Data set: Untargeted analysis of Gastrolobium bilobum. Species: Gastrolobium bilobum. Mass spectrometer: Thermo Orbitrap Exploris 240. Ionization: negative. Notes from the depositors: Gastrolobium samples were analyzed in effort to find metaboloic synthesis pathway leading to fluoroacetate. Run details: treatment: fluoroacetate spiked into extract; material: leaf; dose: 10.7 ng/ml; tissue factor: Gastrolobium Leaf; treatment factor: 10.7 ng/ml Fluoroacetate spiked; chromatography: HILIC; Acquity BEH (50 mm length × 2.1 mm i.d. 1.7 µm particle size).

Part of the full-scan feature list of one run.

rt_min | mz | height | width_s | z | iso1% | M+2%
0.21 | 129.9364 | 1.3e5 | 4 | - | - | -
0.21 | 332.0220 | 1.2e5 | 1 | - | - | -
0.21 | 157.8718 | 9.0e4 | 1 | - | - | -
0.21 | 488.2437 | 5.5e4 | 1 | - | - | -
0.21 | 361.2013 | 5.2e4 | 1 | - | - | -
0.21 | 315.2541 | 4.0e5 | 2 | - | - | -
0.21 | 263.1653 | 2.6e5 | 1 | - | - | -
0.21 | 449.3234 | 1.3e5 | 1 | 1 | 30 | -
0.21 | 420.2358 | 1.2e5 | 1 | - | - | -
0.21 | 355.1399 | 8.3e4 | 1 | - | - | -
0.21 | 371.1163 | 6.8e4 | 1 | - | - | -
0.21 | 325.1292 | 6.2e4 | 1 | - | - | -
0.21 | 432.3330 | 5.5e4 | 1 | - | - | -
0.21 | 155.8657 | 5.1e4 | 4 | - | - | -
0.21 | 210.0407 | 4.9e4 | 1 | - | - | -
0.22 | 250.0058 | 4.8e5 | 1 | - | - | -
0.22 | 472.2487 | 4.1e5 | 1 | 1 | 22 | -
0.22 | 211.0612 | 2.7e5 | 1 | - | - | -
0.22 | 252.0028 | 1.7e5 | 1 | - | - | -
0.22 | 455.2587 | 1.4e5 | 1 | - | - | -
0.22 | 409.2526 | 1.1e5 | 1 | - | - | -
0.22 | 315.0513 | 1.0e5 | 1 | - | - | -
0.22 | 445.2295 | 7.5e4 | 1 | - | - | -
0.22 | 381.2310 | 6.7e4 | 1 | - | - | -
0.22 | 320.1352 | 6.1e4 | 1 | - | - | -
0.22 | 219.9502 | 5.1e4 | 1 | - | - | -
0.22 | 308.1213 | 1.5e5 | 1 | - | - | -
0.22 | 293.1746 | 1.3e5 | 1 | - | - | -
0.22 | 281.1757 | 1.3e5 | 1 | - | - | -
0.22 | 297.0980 | 6.4e4 | 1 | - | - | -
0.22 | 371.2439 | 5.9e4 | 1 | - | - | -
0.22 | 334.1875 | 5.8e4 | 1 | - | - | -
0.22 | 329.2335 | 3.8e5 | 1 | 1 | 19 | -
0.22 | 330.1557 | 2.0e5 | 1 | - | - | -
0.22 | 182.0095 | 1.6e5 | 1 | - | - | -
0.22 | 270.2074 | 9.3e4 | 1 | - | - | -
0.22 | 353.1996 | 8.2e4 | 1 | - | - | -
0.22 | 259.1549 | 5.7e4 | 2 | - | - | -
0.22 | 367.0855 | 5.1e4 | 1 | - | - | -
0.22 | 349.2093 | 1.9e5 | 1 | - | - | -
0.22 | 115.0149 | 1.7e5 | 1 | - | - | -
0.22 | 225.1132 | 1.6e5 | 2 | 1 | 24 | -
0.22 | 404.1928 | 1.4e5 | 1 | 1 | 35 | -
0.22 | 141.0921 | 1.4e5 | 1 | - | - | -
0.22 | 201.1496 | 8.8e4 | 1 | - | - | -
0.22 | 351.2140 | 7.5e4 | 1 | - | - | -
0.22 | 159.0663 | 6.6e4 | 1 | - | - | -
0.22 | 357.2282 | 5.7e4 | 1 | - | - | -
0.22 | 231.0874 | 5.0e4 | 2 | - | - | -
0.22 | 316.9090 | 4.8e4 | 2 | - | - | -
0.23 | 366.1995 | 1.8e5 | 1 | - | - | -
0.23 | 241.1081 | 1.4e5 | 1 | - | - | -
0.23 | 339.1801 | 1.4e5 | 1 | - | - | -
0.23 | 169.8340 | 1.2e5 | 2 | - | - | -
0.23 | 274.0931 | 1.1e5 | 1 | - | - | -
0.23 | 474.2342 | 1.0e5 | 1 | - | - | -
0.23 | 279.1581 | 9.2e4 | 1 | - | - | -
0.23 | 357.1009 | 7.6e4 | 1 | - | - | -
0.23 | 231.9373 | 6.8e4 | 2 | - | - | -
0.23 | 406.2085 | 6.0e4 | 1 | - | - | -
0.23 | 171.8314 | 5.9e4 | 2 | - | - | -
0.23 | 427.3064 | 5.6e4 | 1 | - | - | -
0.23 | 407.2086 | 5.4e4 | 1 | - | - | -
0.23 | 283.1187 | 4.9e4 | 1 | - | - | -
0.23 | 317.1729 | 4.7e4 | 2 | - | - | -
0.23 | 455.1900 | 4.7e4 | 1 | - | - | -
0.23 | 256.1554 | 3.6e5 | 1 | - | - | -
0.23 | 287.2228 | 2.6e5 | 1 | - | - | -
0.23 | 327.2178 | 2.4e5 | 1 | 1 | 18 | -
0.23 | 329.1971 | 2.1e5 | 1 | - | - | -
0.23 | 171.1027 | 2.0e5 | 1 | - | - | -
0.23 | 291.1239 | 2.0e5 | 1 | - | - | -
0.23 | 306.1195 | 1.8e5 | 1 | - | - | -
0.23 | 306.1559 | 1.2e5 | 1 | - | - | -
0.23 | 256.1919 | 1.2e5 | 1 | - | - | -
0.23 | 213.8797 | 9.8e4 | 2 | - | - | -
0.23 | 316.1402 | 7.8e4 | 1 | - | - | -
0.23 | 153.8686 | 7.6e4 | 3 | - | - | -
0.23 | 390.2133 | 6.2e4 | 1 | - | - | -
0.23 | 282.1710 | 6.0e4 | 1 | - | - | -
0.23 | 229.9010 | 5.2e4 | 2 | - | - | -
0.23 | 279.1368 | 4.8e4 | 1 | - | - | -
0.23 | 221.0819 | 3.7e5 | 1 | - | - | -
0.23 | 313.2021 | 3.3e5 | 1 | - | - | -
0.23 | 297.1344 | 2.3e5 | 1 | - | - | -
0.23 | 183.0663 | 8.2e4 | 2 | - | - | -
0.23 | 376.1980 | 6.5e4 | 0 | - | - | -
0.23 | 399.2754 | 5.7e4 | 1 | - | - | -
0.23 | 315.1814 | 2.6e5 | 1 | - | - | -
0.23 | 251.1268 | 1.8e5 | 1 | - | - | -
0.23 | 329.0696 | 1.5e5 | 1 | - | - | -
0.23 | 359.0986 | 1.2e5 | 1 | - | - | -
0.23 | 312.0673 | 8.9e4 | 0 | - | - | -
0.23 | 427.1611 | 8.4e4 | 1 | - | - | -
0.23 | 329.1606 | 7.1e4 | 1 | - | - | -
0.23 | 171.9822 | 6.6e4 | 1 | - | - | -
0.23 | 306.1350 | 5.6e4 | 1 | - | - | -
0.23 | 236.8305 | 5.0e4 | 5 | - | - | -
0.24 | 129.0193 | 5.6e5 | 1 | - | - | -
0.24 | 336.9990 | 4.9e5 | 1 | 1 | 15 | -
0.24 | 235.0976 | 4.8e5 | 1 | - | - | -
0.24 | 277.1445 | 3.9e5 | 1 | - | - | -
0.24 | 167.0020 | 2.5e5 | 1 | - | - | -
0.24 | 278.1537 | 1.9e5 | 1 | - | - | -
0.24 | 342.1013 | 1.5e5 | 1 | - | - | -
0.24 | 403.1610 | 1.4e5 | 1 | - | - | -
0.24 | 347.0257 | 1.2e5 | 1 | - | - | -
0.24 | 112.9877 | 1.2e5 | 1 | - | - | -
0.24 | 310.1635 | 1.2e5 | 1 | - | - | -
0.24 | 451.1610 | 1.0e5 | 1 | - | - | -
0.24 | 167.8366 | 9.7e4 | 2 | - | - | -
0.24 | 99.0088 | 8.3e4 | 1 | - | - | -
0.24 | 272.9345 | 7.7e4 | 1 | - | - | -
0.24 | 231.9921 | 7.1e4 | 1 | - | - | -
0.24 | 280.1499 | 6.8e4 | 1 | - | - | -
0.24 | 613.3061 | 6.0e4 | 1 | - | - | -
0.24 | 305.1718 | 5.3e5 | 1 | 1 | 16 | -
0.24 | 336.9195 | 3.3e5 | 1 | - | - | -
0.24 | 166.8969 | 2.1e5 | 1 | - | - | -
0.24 | 338.9162 | 1.9e5 | 1 | - | - | -
0.24 | 303.1603 | 1.6e5 | 1 | - | - | -
0.24 | 126.9047 | 1.4e5 | 0 | - | - | -
0.24 | 159.1026 | 1.0e5 | 1 | - | - | -
0.24 | 416.1927 | 9.4e4 | 1 | - | - | -
0.24 | 276.1603 | 8.8e4 | 1 | - | - | -
0.24 | 385.2595 | 7.6e4 | 1 | - | - | -
0.24 | 212.0564 | 7.1e4 | 1 | - | - | -
0.24 | 85.0295 | 4.7e4 | 1 | - | - | -
0.24 | 323.1823 | 4.9e5 | 1 | 1 | 19 | -
0.24 | 272.1868 | 2.5e5 | 1 | 1 | 18 | -
0.24 | 301.1656 | 2.0e5 | 1 | - | - | -
0.24 | 237.1108 | 1.6e5 | 1 | - | - | -
0.24 | 296.1635 | 1.6e5 | 1 | - | - | -
0.24 | 315.0538 | 1.5e5 | 1 | - | - | -
0.24 | 253.1082 | 1.4e5 | 1 | - | - | -
0.24 | 345.0828 | 5.6e4 | 1 | - | - | -
0.24 | 224.8269 | 5.2e4 | 1 | - | - | -
0.24 | 389.1453 | 5.1e4 | 1 | - | - | -
0.24 | 318.2032 | 5.1e4 | 1 | - | - | -
0.24 | 300.9215 | 5.4e5 | 1 | - | - | -
0.24 | 196.0251 | 8.1e4 | 1 | - | - | -
0.24 | 153.0192 | 6.0e4 | 1 | - | - | -
0.25 | 339.2000 | 6.2e5 | 1 | 1 | 24 | -
0.25 | 208.8501 | 4.4e5 | 1 | - | - | -
0.25 | 347.1348 | 4.1e5 | 1 | 1 | 13 | -
0.25 | 224.8035 | 3.8e5 | 1 | - | - | -
0.25 | 291.1562 | 3.4e5 | 1 | - | - | -
0.25 | 206.8523 | 3.2e5 | 1 | - | - | -
0.25 | 335.1502 | 2.9e5 | 1 | - | - | -
0.25 | 290.0882 | 2.6e5 | 1 | - | - | -
0.25 | 257.8193 | 2.5e5 | 3 | - | - | -
0.25 | 226.8012 | 2.4e5 | 1 | - | - | -
0.25 | 316.7391 | 2.4e5 | 1 | - | - | -
0.25 | 285.1708 | 2.2e5 | 1 | 1 | 26 | -
0.25 | 210.8473 | 1.3e5 | 1 | - | - | -
0.25 | 409.2230 | 8.3e4 | 1 | - | - | -
0.25 | 201.8020 | 7.3e4 | 2 | - | - | -
0.25 | 228.7986 | 6.1e4 | 1 | - | - | -
0.25 | 222.8299 | 5.4e4 | 2 | - | - | -
0.25 | 259.1915 | 4.7e4 | 2 | - | - | -
0.25 | 256.0408 | 4.8e5 | 1 | 1 | 19 | -
0.25 | 197.8079 | 4.5e5 | 3 | - | - | -
0.25 | 195.8109 | 3.4e5 | 3 | - | - | -
0.25 | 412.1558 | 3.1e5 | 1 | - | - | -
0.25 | 255.8222 | 2.5e5 | 3 | - | - | -
0.25 | 199.8050 | 2.2e5 | 3 | - | - | -
0.25 | 117.0418 | 1.5e5 | 1 | - | - | -
0.25 | 357.2286 | 1.3e5 | 1 | - | - | -
0.25 | 297.1702 | 1.0e5 | 1 | - | - | -
0.25 | 127.1129 | 1.0e5 | 1 | - | - | -
0.25 | 345.1921 | 1.0e5 | 1 | - | - | -
0.25 | 330.0413 | 8.7e4 | 1 | - | - | -
0.25 | 259.8162 | 8.2e4 | 3 | - | - | -
0.25 | 371.2438 | 7.7e4 | 1 | - | - | -
0.25 | 273.0434 | 7.5e4 | 1 | - | - | -
0.25 | 213.0404 | 6.4e4 | 1 | - | - | -
0.25 | 286.0514 | 6.2e4 | 1 | - | - | -
0.25 | 319.0483 | 5.1e4 | 1 | - | - | -
0.25 | 329.2335 | 4.6e5 | 1 | 1 | 16 | -
0.25 | 406.2084 | 3.8e5 | 1 | - | - | -
0.25 | 168.9634 | 2.2e5 | 1 | - | - | -
0.25 | 213.9638 | 1.9e5 | 1 | - | - | -
0.25 | 457.2055 | 1.8e5 | 1 | - | - | -
0.25 | 271.0010 | 1.6e5 | 1 | - | - | -
0.25 | 272.9988 | 1.5e5 | 1 | - | - | -
0.25 | 191.0560 | 1.2e5 | 1 | - | - | -
0.25 | 240.1606 | 1.1e5 | 1 | - | - | -
0.25 | 207.0663 | 9.4e4 | 1 | - | - | -
0.25 | 252.7997 | 8.0e4 | 1 | - | - | -
0.25 | 381.1916 | 7.3e4 | 1 | - | - | -
0.25 | 392.2290 | 6.5e4 | 1 | - | - | -
0.25 | 297.1531 | 6.0e5 | 1 | 1 | 16 | 20
0.25 | 329.1971 | 5.7e5 | 1 | 1 | 19 | -
0.25 | 256.1126 | 4.5e5 | 1 | - | - | -
0.25 | 283.1103 | 4.2e5 | 1 | - | - | -
0.25 | 271.1551 | 2.6e5 | 1 | 1 | 14 | -
0.25 | 353.1608 | 9.4e4 | 1 | - | - | -
0.25 | 234.1097 | 9.0e4 | 1 | - | - | -
0.25 | 271.0824 | 8.9e4 | 1 | - | - | -
0.25 | 226.1452 | 8.7e4 | 1 | - | - | -
0.25 | 443.1379 | 8.2e4 | 1 | - | - | -
0.25 | 334.1508 | 7.6e4 | 1 | - | - | -
0.25 | 289.1655 | 6.1e4 | 1 | - | - | -
0.25 | 352.1616 | 6.1e4 | 1 | - | - | -
0.25 | 175.9812 | 5.1e4 | 1 | - | - | -
0.25 | 428.1900 | 5.0e4 | 1 | - | - | -
0.26 | 189.0768 | 4.6e5 | 1 | - | - | -
0.26 | 177.0404 | 2.1e5 | 1 | - | - | -
0.26 | 273.1345 | 1.7e5 | 1 | - | - | -
0.26 | 68.9958 | 1.5e5 | 3 | - | - | -
0.26 | 285.1345 | 1.4e5 | 2 | - | - | -
0.26 | 196.9762 | 1.4e5 | 1 | - | - | -
0.26 | 367.1762 | 1.1e5 | 1 | - | - | -
0.26 | 267.1238 | 1.1e5 | 1 | - | - | -
0.26 | 199.0612 | 9.3e4 | 2 | - | - | -
0.26 | 320.1352 | 8.2e4 | 1 | - | - | -
0.26 | 364.1612 | 7.4e4 | 1 | - | - | -
0.26 | 290.1398 | 5.4e4 | 1 | - | - | -
0.26 | 93.0079 | 4.9e5 | 14 | - | - | -
0.26 | 279.1602 | 4.8e5 | 1 | - | - | -
0.26 | 257.1396 | 4.4e5 | 1 | 1 | 17 | -
0.26 | 315.1814 | 2.4e5 | 1 | - | - | -
0.26 | 315.2178 | 2.2e5 | 1 | - | - | -
0.26 | 225.1132 | 2.2e5 | 1 | - | - | -
0.26 | 339.1451 | 2.1e5 | 1 | - | - | -
0.26 | 275.1502 | 2.1e5 | 1 | - | - | -
0.26 | 239.1289 | 1.8e5 | 1 | - | - | -
0.26 | 371.1711 | 1.6e5 | 1 | - | - | -
0.26 | 223.0742 | 1.5e5 | 1 | - | - | -
0.26 | 313.1654 | 1.4e5 | 1 | - | - | -
0.26 | 283.1552 | 1.3e5 | 1 | - | - | -
0.26 | 327.1452 | 1.1e5 | 1 | - | - | -
0.26 | 195.0663 | 1.0e5 | 1 | - | - | -
0.26 | 299.1137 | 9.7e4 | 1 | - | - | -
0.26 | 207.1391 | 6.9e4 | 1 | - | - | -
0.26 | 341.1608 | 6.6e4 | 1 | - | - | -
0.26 | 179.0350 | 5.5e5 | 1 | 1 | 10 | -
0.26 | 325.1294 | 5.4e5 | 1 | 1 | 22 | -
0.26 | 397.1845 | 4.5e5 | 1 | - | - | -
0.26 | 287.0225 | 4.1e5 | 1 | - | - | -
0.26 | 429.1219 | 3.3e5 | 1 | - | - | -
0.26 | 301.2022 | 3.1e5 | 1 | - | - | -
0.26 | 272.0753 | 2.5e5 | 1 | - | - | -
0.26 | 241.1445 | 2.4e5 | 1 | - | - | -
0.26 | 308.0921 | 2.2e5 | 1 | - | - | -
0.26 | 291.2000 | 2.2e5 | 1 | - | - | -
0.26 | 113.0607 | 1.8e5 | 1 | - | - | -
0.26 | 276.9936 | 1.7e5 | 1 | - | - | -
0.26 | 143.1078 | 1.6e5 | 1 | - | - | -
0.26 | 125.0972 | 1.6e5 | 1 | - | - | -
0.26 | 304.0128 | 1.5e5 | 1 | - | - | -
0.26 | 305.2159 | 1.3e5 | 1 | - | - | -
0.26 | 413.1579 | 1.3e5 | 1 | - | - | -
0.26 | 351.0873 | 1.2e5 | 1 | - | - | -
0.26 | 328.0257 | 1.2e5 | 1 | - | - | -
0.26 | 213.0768 | 1.1e5 | 2 | - | - | -
0.26 | 259.1188 | 1.0e5 | 1 | - | - | -
0.26 | 271.1188 | 9.7e4 | 1 | - | - | -
0.26 | 271.0592 | 9.0e4 | 1 | - | - | -
0.26 | 143.0351 | 8.9e4 | 1 | - | - | -
0.26 | 258.1712 | 6.5e4 | 1 | - | - | -
0.26 | 385.1869 | 6.5e4 | 1 | - | - | -
0.26 | 195.0298 | 4.8e4 | 1 | - | - | -
0.26 | 295.1190 | 4.7e4 | 1 | - | - | -
0.26 | 243.1238 | 3.2e5 | 1 | - | - | -
0.26 | 213.1133 | 3.0e5 | 1 | - | - | -
0.26 | 273.1709 | 2.7e5 | 1 | - | - | -
0.26 | 277.1844 | 2.7e5 | 1 | - | - | -
0.26 | 287.1865 | 2.7e5 | 1 | - | - | -
0.26 | 237.9938 | 2.2e5 | 1 | - | - | -
0.26 | 229.1080 | 2.1e5 | 1 | - | - | -
0.26 | 117.0193 | 1.8e5 | 1 | - | - | -
0.26 | 165.0192 | 1.8e5 | 1 | - | - | -
0.26 | 261.1344 | 1.6e5 | 1 | - | - | -
0.26 | 241.0714 | 1.0e5 | 1 | - | - | -
0.26 | 231.1602 | 9.4e4 | 1 | - | - | -
0.26 | 297.0983 | 9.0e4 | 1 | - | - | -
0.26 | 357.1920 | 7.7e4 | 1 | - | - | -
0.26 | 111.0815 | 7.2e4 | 1 | - | - | -
0.26 | 285.0981 | 6.5e4 | 1 | - | - | -
0.26 | 264.0726 | 6.4e4 | 1 | - | - | -
0.26 | 283.1189 | 6.3e4 | 1 | - | - | -
0.26 | 72.9931 | 6.0e4 | 1 | - | - | -
0.27 | 374.1094 | 4.9e5 | 1 | - | - | -
0.27 | 438.1771 | 4.5e5 | 1 | - | - | -
0.27 | 251.9796 | 4.1e5 | 1 | - | - | -
0.27 | 211.1340 | 3.7e5 | 1 | - | - | -
0.27 | 137.0244 | 3.7e5 | 1 | - | - | -
0.27 | 443.2329 | 3.6e5 | 0 | - | - | -
0.27 | 169.0143 | 3.0e5 | 1 | - | - | -
0.27 | 291.1054 | 2.8e5 | 1 | - | - | -
0.27 | 199.0976 | 2.5e5 | 1 | - | - | -
0.27 | 429.2172 | 2.0e5 | 1 | - | - | -
0.27 | 259.1550 | 1.7e5 | 1 | - | - | -
0.27 | 283.0824 | 1.5e5 | 1 | - | - | -
0.27 | 321.1668 | 1.5e5 | 1 | - | - | -
0.27 | 196.0251 | 1.4e5 | 1 | - | - | -
0.27 | 99.0088 | 1.3e5 | 1 | - | - | -
0.27 | 293.1025 | 1.1e5 | 1 | - | - | -
0.27 | 364.0099 | 9.6e4 | 1 | - | - | -
0.27 | 196.0615 | 4.7e5 | 1 | - | - | -
0.27 | 369.1213 | 4.6e5 | 1 | - | - | -
0.27 | 338.1569 | 3.0e5 | 1 | - | - | -
0.27 | 301.1343 | 1.7e5 | 1 | - | - | -
0.27 | 401.0584 | 1.6e5 | 1 | - | - | -
0.27 | 320.0987 | 1.4e5 | 1 | - | - | -
0.27 | 323.1156 | 1.2e5 | 1 | - | - | -
0.27 | 382.1291 | 5.3e5 | 1 | - | - | -
0.27 | 294.0470 | 3.7e5 | 1 | - | - | -
0.27 | 269.1312 | 2.9e5 | 1 | - | - | -
0.27 | 279.0106 | 4.7e5 | 1 | - | - | -
0.27 | 219.0146 | 3.9e5 | 1 | - | - | -
0.27 | 399.1331 | 2.7e5 | 0 | - | - | -
0.27 | 243.0091 | 2.3e5 | 1 | - | - | -
0.27 | 189.9315 | 1.2e5 | 3 | - | - | -
0.27 | 366.8571 | 9.4e4 | 1 | - | - | -
0.27 | 435.1883 | 9.1e4 | 1 | - | - | -
0.27 | 208.9858 | 8.5e4 | 1 | - | - | -
0.27 | 251.0408 | 7.7e4 | 1 | - | - | -
0.27 | 254.0153 | 7.6e4 | 1 | - | - | -
0.27 | 152.0353 | 7.0e4 | 1 | - | - | -
0.27 | 207.0510 | 6.8e4 | 1 | - | - | -
0.28 | 243.8990 | 5.5e5 | 1 | - | - | -
0.28 | 212.8847 | 4.1e5 | 1 | - | - | -
0.28 | 168.8871 | 2.8e5 | 1 | - | - | -
0.28 | 239.9036 | 2.7e5 | 1 | - | - | -
0.28 | 277.1227 | 2.3e5 | 1 | - | - | -
0.28 | 240.9022 | 1.9e5 | 1 | - | - | -
0.28 | 155.8742 | 1.8e5 | 1 | - | - | -
0.28 | 369.0252 | 1.8e5 | 1 | - | - | -
0.28 | 205.0353 | 1.8e5 | 1 | - | - | -
0.28 | 339.0207 | 1.5e5 | 1 | - | - | -
0.28 | 432.1872 | 1.4e5 | 1 | - | - | -
0.28 | 280.1265 | 1.1e5 | 1 | - | - | -
0.28 | 287.0021 | 1.1e5 | 1 | - | - | -
0.28 | 242.8992 | 9.7e4 | 1 | - | - | -
0.28 | 240.0361 | 8.5e4 | 1 | - | - | -
0.28 | 387.1879 | 5.4e4 | 1 | - | - | -
0.28 | 136.8630 | 4.3e5 | 1 | - | - | -
0.28 | 185.8657 | 3.6e5 | 1 | - | - | -
0.28 | 224.9087 | 3.0e5 | 1 | - | - | -
0.28 | 197.8898 | 2.5e5 | 2 | - | - | -
0.28 | 245.8949 | 2.3e5 | 1 | - | - | -
0.28 | 278.0679 | 2.2e5 | 1 | - | - | -
0.28 | 195.9060 | 1.6e5 | 1 | - | - | -
0.28 | 261.0778 | 1.3e5 | 1 | - | - | -
0.28 | 386.8413 | 1.2e5 | 3 | - | - | -
0.28 | 159.8868 | 1.0e5 | 1 | - | - | -
0.28 | 157.8719 | 1.0e5 | 1 | - | - | -
0.28 | 199.0070 | 8.2e4 | 1 | - | - | -
0.28 | 256.0860 | 7.6e4 | 1 | - | - | -
0.28 | 265.8773 | 7.5e4 | 1 | - | - | -
0.28 | 181.0620 | 6.9e4 | 1 | - | - | -
0.28 | 236.8305 | 6.8e4 | 1 | - | - | -
0.28 | 170.8842 | 6.7e4 | 1 | - | - | -
0.28 | 291.0472 | 6.5e4 | 1 | - | - | -
0.28 | 356.0110 | 6.3e4 | 1 | - | - | -
0.28 | 161.8847 | 6.2e4 | 1 | - | - | -
0.28 | 138.8601 | 6.2e4 | 1 | - | - | -
0.28 | 145.9417 | 5.2e4 | 2 | - | - | -
0.28 | 326.0730 | 6.1e5 | 1 | - | - | -
0.28 | 188.8947 | 9.6e4 | 1 | - | - | -
0.28 | 207.0775 | 6.4e4 | 1 | - | - | -
0.28 | 191.8551 | 6.1e5 | 2 | - | - | -
0.28 | 164.8361 | 2.8e5 | 2 | - | - | -
0.28 | 141.8681 | 2.2e5 | 1 | - | - | -
0.28 | 215.8807 | 2.1e5 | 1 | - | - | -
0.28 | 143.8652 | 1.5e5 | 2 | - | - | -
0.28 | 377.0701 | 1.5e5 | 1 | - | - | -
0.28 | 102.9488 | 1.0e5 | 3 | - | - | -
0.28 | 292.8964 | 8.6e4 | 1 | - | - | -
0.28 | 122.8944 | 7.6e4 | 1 | - | - | -
0.28 | 159.8787 | 6.9e4 | 1 | - | - | -
0.28 | 158.8467 | 6.0e4 | 1 | - | - | -
0.28 | 341.8353 | 5.3e4 | 1 | - | - | -
0.28 | 340.8372 | 4.9e4 | 1 | - | - | -
0.29 | 167.9317 | 1.0e5 | 1 | - | - | -
0.29 | 165.0226 | 9.3e4 | 2 | - | - | -
0.29 | 84.9512 | 8.7e4 | 1 | - | - | -
0.29 | 216.0876 | 1.8e5 | 1 | - | - | -
0.29 | 339.8382 | 1.6e5 | 2 | - | - | -
0.29 | 394.1255 | 1.5e5 | 1 | - | - | -
0.29 | 180.8996 | 1.4e5 | 7 | - | - | -
0.29 | 120.0316 | 1.3e5 | 5 | - | - | -
0.29 | 213.8834 | 1.2e5 | 1 | - | - | -
0.29 | 210.8673 | 6.9e4 | 2 | - | - | -
0.29 | 206.0590 | 5.0e4 | 1 | - | - | -
0.29 | 153.9000 | 4.8e4 | 2 | - | - | -
0.29 | 258.9159 | 1.7e5 | 8 | - | - | -
0.29 | 235.0572 | 1.2e5 | 1 | - | - | -
0.29 | 170.8709 | 8.4e4 | 2 | - | - | -
0.29 | 320.0223 | 6.6e4 | 1 | - | - | -
0.29 | 182.8967 | 5.7e4 | 2 | - | - | -
0.29 | 275.9061 | 8.5e4 | 3 | - | - | -
0.30 | 146.9386 | 5.7e5 | 3 | - | - | -
0.30 | 336.8590 | 9.6e4 | 2 | - | - | -
0.30 | 329.1242 | 5.1e4 | 1 | - | - | -
0.30 | 199.9813 | 1.2e5 | 2 | - | - | -
0.30 | 186.9198 | 5.3e4 | 4 | - | - | -
0.30 | 71.0138 | 1.4e5 | 2 | - | - | -
